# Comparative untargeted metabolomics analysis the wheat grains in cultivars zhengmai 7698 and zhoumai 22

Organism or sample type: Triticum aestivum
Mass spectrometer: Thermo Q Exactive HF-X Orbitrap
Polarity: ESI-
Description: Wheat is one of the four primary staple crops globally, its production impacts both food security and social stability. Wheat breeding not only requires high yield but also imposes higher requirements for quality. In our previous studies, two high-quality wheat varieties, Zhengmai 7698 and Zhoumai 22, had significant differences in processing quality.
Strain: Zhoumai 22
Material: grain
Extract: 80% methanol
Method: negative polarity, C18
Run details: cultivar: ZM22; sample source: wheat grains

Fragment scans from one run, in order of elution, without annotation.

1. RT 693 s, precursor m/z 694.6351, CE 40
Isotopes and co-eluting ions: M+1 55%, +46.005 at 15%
#mz	INTENSITY (%)
103.9787	10
174.9582	11
223.2077	10
300.9922	63
322.2899	9
351.3696	28
397.3756	15
501.1955	12
694.6353	100

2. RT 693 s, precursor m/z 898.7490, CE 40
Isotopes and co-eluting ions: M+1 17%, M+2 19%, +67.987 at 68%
#mz	INTENSITY (%)
93.1063	13
117.0002	13
284.8446	12
300.9897	100
378.2356	13
404.3000	13
678.4097	13
710.2423	28

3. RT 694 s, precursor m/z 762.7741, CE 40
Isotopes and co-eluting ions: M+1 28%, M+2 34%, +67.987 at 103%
#mz	INTENSITY (%)
138.1392	17
269.1522	17
300.9929	100
327.1528	15
623.5449	17
711.2000	21

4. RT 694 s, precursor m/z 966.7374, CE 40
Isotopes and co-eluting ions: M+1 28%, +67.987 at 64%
#mz	INTENSITY (%)
70.9310	13
160.1394	14
215.2097	15
269.2535	13
300.9625	30
301.0054	100
321.0187	16
503.1964	16
710.4379	31
797.9486	14

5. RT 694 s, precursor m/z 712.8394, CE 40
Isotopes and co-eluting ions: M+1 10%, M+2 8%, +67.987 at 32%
#mz	INTENSITY (%)
75.0077	52
118.0508	68
159.8681	53
174.9568	76
182.9829	56
300.9878	59
374.2962	78
384.3633	57
523.4601	60
666.6429	100

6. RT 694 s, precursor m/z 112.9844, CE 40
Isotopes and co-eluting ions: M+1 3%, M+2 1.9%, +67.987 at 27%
#mz	INTENSITY (%)
53.8478	54
54.1910	60
55.3609	64
62.4070	100
79.0755	65
81.0978	64
85.3121	67
103.6638	70

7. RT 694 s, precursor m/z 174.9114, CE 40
#mz	INTENSITY (%)
102.9700	2
118.9651	30
146.9602	100
160.9760	4

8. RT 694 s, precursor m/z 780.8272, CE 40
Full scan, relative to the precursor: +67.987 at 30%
#mz	INTENSITY (%)
61.0276	17
79.1081	15
220.9926	16
228.2025	19
300.9964	100
376.6547	17
378.3602	17
413.7732	17
419.0098	17
596.0482	16
710.5076	38

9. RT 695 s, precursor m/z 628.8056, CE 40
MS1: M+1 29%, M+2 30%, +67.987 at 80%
#mz	INTENSITY (%)
105.9238	15
135.9266	18
216.1821	100
216.2085	50
224.2762	19
300.9795	29
373.6942	18
421.7511	18
460.2622	15

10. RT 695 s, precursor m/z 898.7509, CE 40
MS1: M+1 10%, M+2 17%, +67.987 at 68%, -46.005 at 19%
#mz	INTENSITY (%)
300.9675	72
301.0091	100
310.7006	24
710.6960	35

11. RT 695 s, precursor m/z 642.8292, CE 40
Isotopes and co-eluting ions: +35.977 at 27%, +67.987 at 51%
#mz	INTENSITY (%)
60.9031	17
300.9747	100
301.0174	26
351.0076	20
409.1893	17
529.5654	20
531.1901	19

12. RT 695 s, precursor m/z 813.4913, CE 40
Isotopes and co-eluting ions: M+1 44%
#mz	INTENSITY (%)
70.0746	23
103.0085	23
112.1283	26
279.2345	29
300.9733	100
301.0149	63
553.2560	30
684.9622	28
710.2918	52

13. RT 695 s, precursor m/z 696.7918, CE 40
#mz	INTENSITY (%)
62.4032	12
81.6002	10
177.3101	11
215.3850	100
215.4103	22
301.0019	19

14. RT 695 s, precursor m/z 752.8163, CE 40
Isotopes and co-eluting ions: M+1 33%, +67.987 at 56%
#mz	INTENSITY (%)
69.4301	22
101.5445	21
133.4317	22
221.6371	52
221.6584	42
300.9981	100

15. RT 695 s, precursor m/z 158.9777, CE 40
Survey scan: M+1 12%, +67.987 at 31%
#mz	INTENSITY (%)
70.9977	4
86.9926	11
102.9875	33
114.9875	8
117.0033	1
130.9591	1
130.9825	100
131.0121	1
144.9984	3
158.9774	7

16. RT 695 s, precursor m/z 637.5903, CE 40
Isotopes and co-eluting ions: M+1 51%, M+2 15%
#mz	INTENSITY (%)
51.0299	8
149.0035	8
214.7478	29
214.7735	100
262.8639	10
300.9972	34
319.3156	9
574.0527	11

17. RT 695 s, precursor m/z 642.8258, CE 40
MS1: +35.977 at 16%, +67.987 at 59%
#mz	INTENSITY (%)
62.4855	26
62.4886	23
95.7631	15
114.2789	14
136.2166	16
184.0184	15
233.2925	16
278.5478	17
299.5245	18
300.9907	100
423.5797	16

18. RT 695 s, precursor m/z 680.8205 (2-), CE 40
#mz	INTENSITY (%)
100.2979	21
258.3744	24
267.2325	58
300.9731	100
301.0155	57
311.1527	28
381.3748	46
396.7688	21
422.4012	37
424.4156	61
436.4172	42
438.7587	22
710.6705	50
987.3021	25

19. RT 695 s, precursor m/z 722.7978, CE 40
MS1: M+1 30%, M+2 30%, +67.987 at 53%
#mz	INTENSITY (%)
300.6846	33
300.9684	99
301.0120	100
533.6821	28
710.6484	54

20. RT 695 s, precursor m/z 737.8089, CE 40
#mz	INTENSITY (%)
100.9383	19
119.0145	19
240.7802	19
279.2358	31
301.0039	100
711.0629	41

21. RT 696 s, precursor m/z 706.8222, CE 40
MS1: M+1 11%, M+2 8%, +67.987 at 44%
#mz	INTENSITY (%)
146.9615	31
174.9575	47
198.7931	15
300.9858	100
304.9184	25
434.8806	40
624.0349	13

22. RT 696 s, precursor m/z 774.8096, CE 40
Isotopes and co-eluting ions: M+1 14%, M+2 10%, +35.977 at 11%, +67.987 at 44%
#mz	INTENSITY (%)
300.9925	100
464.5423	11
659.7890	10
711.6064	19
711.7297	14

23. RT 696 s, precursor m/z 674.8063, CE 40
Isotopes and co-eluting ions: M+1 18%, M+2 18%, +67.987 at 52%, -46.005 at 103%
#mz	INTENSITY (%)
198.9005	20
300.9642	30
301.0053	100
345.8947	22
435.0099	18

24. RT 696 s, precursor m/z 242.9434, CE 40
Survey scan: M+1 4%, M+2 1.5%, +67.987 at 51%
#mz	INTENSITY (%)
118.9650	14
146.9601	72
160.9759	2
174.9552	100

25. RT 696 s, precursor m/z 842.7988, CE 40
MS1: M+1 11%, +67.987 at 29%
#mz	INTENSITY (%)
168.1093	16
220.2236	17
300.9610	26
301.0028	100
710.5815	33

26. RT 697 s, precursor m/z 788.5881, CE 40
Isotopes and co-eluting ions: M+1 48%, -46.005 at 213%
#mz	INTENSITY (%)
81.9486	13
183.1017	15
243.1331	15
300.9832	100
312.1352	15
661.5747	15
710.6895	29

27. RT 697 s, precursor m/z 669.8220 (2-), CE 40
#mz	INTENSITY (%)
99.2691	17
134.6423	21
160.9019	19
179.5058	20
181.9017	20
187.6647	18
218.2798	18
266.4902	18
289.5248	21
300.9621	38
301.0050	100
710.2520	35

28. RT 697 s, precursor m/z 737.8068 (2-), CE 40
#mz	INTENSITY (%)
152.9948	50
155.2990	11
221.6434	27
221.6656	16
271.4160	11
273.0859	12
277.2176	21
278.2185	12
279.2333	100
280.2361	21
281.2469	17
300.9757	36
676.1954	11
845.0927	11

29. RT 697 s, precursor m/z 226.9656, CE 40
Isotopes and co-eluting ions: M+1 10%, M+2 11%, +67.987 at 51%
#mz	INTENSITY (%)
70.9983	4
86.9926	7
92.9957	1
102.9876	13
110.9758	3
114.9876	17
130.9826	75
142.9933	4
144.9991	1
158.9777	100
163.0002	3
178.9939	3
181.0727	1
206.9890	2

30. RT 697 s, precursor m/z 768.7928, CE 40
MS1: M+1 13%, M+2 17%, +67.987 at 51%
#mz	INTENSITY (%)
66.9089	14
146.9618	28
174.9582	42
279.2372	37
281.2525	33
301.0033	100
304.9169	22
564.8438	16
645.3388	14
710.0464	27
710.1760	18
